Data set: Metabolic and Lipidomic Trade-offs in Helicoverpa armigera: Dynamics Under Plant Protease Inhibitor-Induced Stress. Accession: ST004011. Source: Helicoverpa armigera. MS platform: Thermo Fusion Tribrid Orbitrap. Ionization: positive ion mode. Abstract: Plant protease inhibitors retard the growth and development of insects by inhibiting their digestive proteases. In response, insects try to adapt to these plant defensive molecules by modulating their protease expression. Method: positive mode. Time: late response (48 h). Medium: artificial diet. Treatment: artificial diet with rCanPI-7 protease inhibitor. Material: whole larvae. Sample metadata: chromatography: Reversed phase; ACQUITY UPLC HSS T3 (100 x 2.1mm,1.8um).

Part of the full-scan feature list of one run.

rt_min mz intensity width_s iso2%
10.00 312.163 7.2e4 20 -
10.00 663.503 5.8e4 13 -
10.00 567.477 5.4e4 22 -
10.03 608.462 1.5e5 33 -
10.03 833.494 8.0e4 7 -
10.03 710.525 6.5e4 17 -
10.03 577.363 5.6e4 9 -
10.06 902.570 6.0e5 17 12
10.06 697.486 9.7e4 13 -
10.06 284.329 8.0e4 22 -
10.06 702.532 7.1e4 20 -
10.09 407.288 9.7e5 20 -
10.09 570.506 6.4e5 20 -
10.09 617.511 4.8e5 26 13
10.09 726.502 3.1e5 20 -
10.09 705.550 2.8e5 22 -
10.09 858.514 8.3e4 20 -
10.09 634.537 8.1e4 22 -
10.09 726.540 7.4e4 9 -
10.09 885.543 7.3e4 13 -
10.09 610.573 4.6e4 17 -
10.12 553.479 9.2e5 17 -
10.12 794.573 7.5e5 15 13
10.12 575.500 7.1e5 19 8
10.12 747.512 6.9e5 15 -
10.12 739.531 6.5e5 17 -
10.12 769.495 4.1e5 17 -
10.12 760.507 1.8e5 20 -
10.12 791.476 1.7e5 15 -
10.12 710.468 1.3e5 13 -
10.12 516.422 1.2e5 17 -
10.12 817.565 6.5e4 11 -
10.12 279.157 5.4e4 15 -
10.12 322.293 4.5e4 13 -
10.15 615.494 9.9e5 17 -
10.15 279.230 8.0e5 40 -
10.15 799.528 4.7e5 13 15
10.15 528.495 4.3e5 19 -
10.15 883.525 3.3e5 13 -
10.15 589.479 3.2e5 20 -
